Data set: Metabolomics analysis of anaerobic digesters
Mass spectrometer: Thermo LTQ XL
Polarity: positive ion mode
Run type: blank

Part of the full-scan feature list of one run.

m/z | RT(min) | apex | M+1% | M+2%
354.285 | 6.56 | 5.1e3 | - | -
64.015 | 6.57 | 1.8e5 | - | -
459.350 | 6.57 | 1.3e4 | - | -
131.081 | 6.57 | 5.4e3 | - | -
213.113 | 6.57 | 5.1e3 | - | -
79.989 | 6.59 | 3.3e5 | - | -
290.268 | 6.59 | 2.7e4 | 25 | -
104.992 | 6.59 | 1.1e4 | - | -
388.254 | 6.59 | 7.3e3 | - | -
300.289 | 6.59 | 6.4e3 | - | -
609.176 | 6.59 | 5.3e3 | - | -
165.109 | 6.61 | 7.2e4 | - | -
274.274 | 6.62 | 2.5e5 | - | -
212.118 | 6.62 | 7.0e3 | - | -
88.075 | 6.64 | 1.0e5 | - | -
79.989 | 6.65 | 2.9e5 | - | -
64.015 | 6.65 | 1.9e5 | - | -
316.321 | 6.65 | 1.2e4 | - | -
260.221 | 6.67 | 1.2e4 | - | -
286.106 | 6.67 | 6.1e3 | - | -
242.284 | 6.68 | 1.9e5 | 11 | -
275.277 | 6.68 | 3.4e4 | - | -
358.367 | 6.70 | 3.2e4 | - | -
112.896 | 6.70 | 2.3e4 | - | -
114.091 | 6.71 | 1.6e4 | - | -
83.060 | 6.71 | 1.1e4 | - | -
507.327 | 6.71 | 7.7e3 | - | -
105.042 | 6.71 | 6.9e3 | - | -
263.178 | 6.71 | 5.2e3 | - | -
356.352 | 6.73 | 2.9e4 | - | -
303.308 | 6.73 | 1.2e4 | - | -
67.029 | 6.73 | 6.8e3 | - | -
457.411 | 6.73 | 5.0e3 | - | -
165.109 | 6.76 | 6.4e4 | - | -
328.321 | 6.76 | 4.1e4 | 22 | -
325.072 | 6.76 | 1.1e4 | - | -
79.989 | 6.77 | 3.0e5 | - | -
123.091 | 6.77 | 2.1e5 | - | -
64.015 | 6.77 | 2.0e5 | - | -
81.987 | 6.77 | 1.6e4 | - | -
331.339 | 6.77 | 1.2e4 | - | -
399.358 | 6.79 | 1.2e4 | - | -
217.104 | 6.79 | 7.2e3 | - | -
111.066 | 6.80 | 2.2e4 | - | -
306.263 | 6.80 | 1.1e4 | - | -
146.094 | 6.80 | 1.0e4 | - | -
101.072 | 6.80 | 7.5e3 | - | -
368.425 | 6.80 | 7.2e3 | - | -
480.280 | 6.80 | 6.7e3 | - | -
199.188 | 6.80 | 6.2e3 | - | -
166.113 | 6.80 | 5.8e3 | - | -
268.132 | 6.82 | 5.6e3 | - | -
143.081 | 6.82 | 5.3e3 | - | -
199.039 | 6.82 | 4.9e3 | - | -
302.305 | 6.83 | 6.0e4 | - | -
330.336 | 6.83 | 5.6e4 | - | -
370.331 | 6.83 | 1.5e4 | - | -
172.152 | 6.83 | 7.7e3 | - | -
95.024 | 6.83 | 6.2e3 | - | -
476.305 | 6.83 | 5.1e3 | - | -
165.109 | 6.85 | 8.4e4 | - | -
59.059 | 6.85 | 1.9e4 | - | -
225.134 | 6.85 | 9.3e3 | - | -
164.106 | 6.87 | 2.6e4 | - | -
101.069 | 6.87 | 1.3e4 | - | -
371.334 | 6.87 | 6.4e3 | - | -
300.289 | 6.87 | 6.1e3 | - | -
97.076 | 6.87 | 5.1e3 | - | -
262.201 | 6.88 | 1.8e4 | - | -
325.072 | 6.88 | 1.0e4 | - | -
286.118 | 6.90 | 1.8e4 | - | -
204.141 | 6.90 | 6.2e3 | - | -
128.036 | 6.90 | 5.5e3 | - | -
397.294 | 6.90 | 5.3e3 | - | -
124.095 | 6.90 | 5.2e3 | - | -
287.116 | 6.91 | 6.4e4 | - | -
372.347 | 6.91 | 4.5e4 | 26 | -
326.068 | 6.91 | 9.9e3 | - | -
83.060 | 6.91 | 9.3e3 | - | -
357.355 | 6.91 | 8.8e3 | - | -
95.060 | 6.91 | 8.4e3 | - | -
496.419 | 6.91 | 6.2e3 | - | -
139.914 | 6.91 | 5.7e3 | - | -
60.057 | 6.91 | 5.4e3 | - | -
263.178 | 6.91 | 5.1e3 | - | -
56.049 | 6.93 | 7.0e3 | - | -
101.073 | 6.94 | 1.1e4 | - | -
399.999 | 6.94 | 5.9e3 | - | -
247.209 | 6.97 | 2.3e4 | - | -
111.066 | 6.97 | 1.4e4 | - | -
325.072 | 6.97 | 9.6e3 | - | -
104.992 | 6.97 | 9.1e3 | - | -
507.328 | 6.99 | 9.2e3 | - | -
378.321 | 6.99 | 8.4e3 | - | -
79.989 | 7.00 | 3.3e5 | - | -
359.370 | 7.03 | 6.4e3 | - | -
246.206 | 7.05 | 2.9e5 | - | -
83.060 | 7.05 | 8.3e3 | - | -
186.221 | 7.05 | 7.4e3 | - | -
164.140 | 7.05 | 6.7e3 | - | -
